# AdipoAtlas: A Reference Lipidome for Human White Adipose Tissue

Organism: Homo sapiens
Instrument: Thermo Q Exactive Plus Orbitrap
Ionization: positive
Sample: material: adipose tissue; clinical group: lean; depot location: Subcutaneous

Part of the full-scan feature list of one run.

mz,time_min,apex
159.970,11.43,1.6e6
158.012,11.43,1.5e6
175.985,11.43,1.3e6
199.189,11.43,9.9e5
214.085,11.43,8.1e5
199.039,11.43,7.8e5
159.030,11.45,3.4e5
483.634,11.46,7.1e5
782.474,11.46,2.7e5
512.985,11.48,1.2e6
716.434,11.48,8.4e5
235.913,11.48,6.4e5
760.461,11.48,5.3e5
199.039,11.49,9.1e5
415.241,11.49,6.0e5
211.012,11.50,2.2e6
158.012,11.57,1.4e6
199.189,11.61,9.7e5
159.030,11.61,2.9e5
595.846,11.62,2.5e5
180.978,11.63,4.9e5
437.254,11.63,2.5e5
386.238,11.68,4.5e5
184.003,11.71,3.4e5
165.113,11.73,2.7e5
199.039,11.75,8.1e5
158.154,11.75,7.7e5
158.012,11.77,2.2e6
214.084,11.77,6.0e5
159.970,11.78,1.8e6
199.189,11.78,9.9e5
153.113,11.78,6.2e5
175.985,11.79,1.6e6
201.976,11.80,4.3e5
156.981,11.81,2.7e5
202.994,11.83,7.7e5
162.112,11.83,7.3e5
217.049,11.84,5.7e5
175.975,11.84,3.2e5
158.972,11.85,1.5e6
165.051,11.85,1.5e6
176.023,11.85,1.0e6
201.072,11.85,8.2e5
223.096,11.85,5.3e5
177.055,11.86,9.2e5
202.013,11.87,3.0e5
235.012,11.89,4.9e5
162.112,11.91,1.1e6
163.098,11.95,2.4e6
214.084,11.97,4.9e5
199.189,11.98,9.9e5
214.085,11.98,5.6e5
175.098,12.02,5.5e5
167.093,12.06,8.2e5
214.095,12.10,3.8e5
158.972,12.13,1.1e6
167.093,12.14,7.8e5
193.145,12.14,3.6e5
195.160,12.14,2.8e5
214.084,12.17,6.0e5
158.012,12.20,2.5e6
214.085,12.25,5.5e5
167.093,12.26,8.6e5
193.145,12.27,3.8e5
214.095,12.29,6.1e5
151.097,12.30,2.5e5
208.156,12.35,7.7e5
195.124,12.35,3.5e5
197.140,12.35,2.4e5
193.145,12.36,3.9e5
167.093,12.38,1.1e6
214.084,12.38,4.8e5
171.169,12.38,3.2e5
168.077,12.43,2.5e5
175.098,12.44,1.0e6
179.093,12.44,1.0e6
167.093,12.44,9.8e5
152.082,12.44,6.6e5
158.092,12.44,6.5e5
164.101,12.44,4.4e5
193.145,12.44,3.6e5
173.082,12.44,2.8e5
164.082,12.44,2.7e5
207.135,12.44,2.4e5
200.093,12.45,5.1e5
166.109,12.45,4.2e5
155.974,12.45,3.7e5
160.087,12.45,3.2e5
155.129,12.47,1.3e6
181.145,12.47,7.8e5
214.095,12.47,4.6e5
154.117,12.47,4.5e5
210.171,12.47,2.6e5
174.077,12.47,2.5e5
154.134,12.48,5.7e5
156.113,12.48,5.0e5
235.166,12.48,4.7e5
168.113,12.48,4.3e5
247.166,12.48,4.2e5
222.171,12.48,2.9e5
187.098,12.48,2.6e5
235.130,12.48,2.6e5
196.119,12.48,2.4e5
257.151,12.48,2.4e5
214.108,12.49,3.0e5
232.119,12.56,4.4e5
187.098,12.58,2.8e5
162.112,12.62,1.5e6
214.085,12.63,4.2e5
193.145,12.65,3.5e5
187.098,12.65,2.8e5
230.140,12.65,2.8e5
193.145,12.71,3.5e5
215.104,12.74,5.2e5
214.095,12.78,4.6e5
246.146,12.78,2.6e5
214.084,12.79,5.3e5
214.085,12.82,5.0e5
167.093,12.83,1.2e6
193.145,12.83,5.0e5
187.098,12.84,3.3e5
214.095,12.86,4.7e5
162.090,13.01,2.8e5
193.145,13.02,3.0e5
214.084,13.03,5.2e5
176.093,13.06,1.8e6
183.088,13.06,5.3e5
205.120,13.06,5.2e5
192.088,13.07,2.8e5
166.097,13.08,4.3e5
193.145,13.09,3.7e5
232.156,13.09,3.0e5
167.129,13.10,2.5e6
194.140,13.10,1.6e6
180.124,13.10,1.6e6
179.129,13.10,1.5e6
152.118,13.10,1.2e6
169.145,13.10,9.1e5
233.151,13.10,8.9e5
221.151,13.10,5.5e5
183.124,13.10,5.4e5
196.156,13.10,5.2e5
166.134,13.10,3.6e5
210.135,13.10,3.2e5
182.140,13.10,2.9e5
249.146,13.10,2.5e5
193.128,13.10,2.4e5
185.103,13.10,2.4e5
203.104,13.14,4.7e5
194.104,13.14,4.1e5
193.145,13.14,3.7e5
214.095,13.16,3.8e5
178.109,13.18,2.5e6
190.109,13.18,2.4e6
177.113,13.18,1.6e6
175.098,13.18,1.1e6
167.093,13.18,1.1e6
217.119,13.18,1.1e6
202.109,13.18,1.0e6
169.108,13.18,9.1e5
154.097,13.18,9.1e5
181.108,13.18,8.6e5
208.119,13.18,6.1e5
193.145,13.18,4.6e5
256.130,13.18,4.2e5
222.135,13.18,4.0e5
153.077,13.18,4.0e5
155.093,13.18,3.7e5
270.146,13.18,3.6e5
260.162,13.18,3.6e5
244.130,13.18,3.3e5
191.093,13.18,3.0e5
247.130,13.18,2.7e5
274.177,13.18,2.6e5
233.114,13.18,2.6e5
171.124,13.18,2.3e5
214.084,13.21,4.9e5
191.129,13.24,7.3e5
229.120,13.24,7.3e5
218.140,13.24,7.2e5
189.113,13.24,6.4e5
164.118,13.24,6.0e5
245.151,13.24,5.5e5
162.103,13.24,5.1e5
193.108,13.24,4.9e5
193.145,13.24,4.4e5
160.087,13.24,3.9e5
214.108,13.24,3.5e5
203.129,13.24,3.4e5
205.145,13.24,3.2e5
197.103,13.24,2.9e5
242.115,13.24,2.7e5
224.114,13.24,2.5e5
207.124,13.24,2.4e5
162.077,13.24,2.3e5
214.085,13.33,5.0e5
214.095,13.34,4.2e5
193.145,13.41,3.2e5
167.093,13.44,1.2e6
158.154,13.46,1.5e6
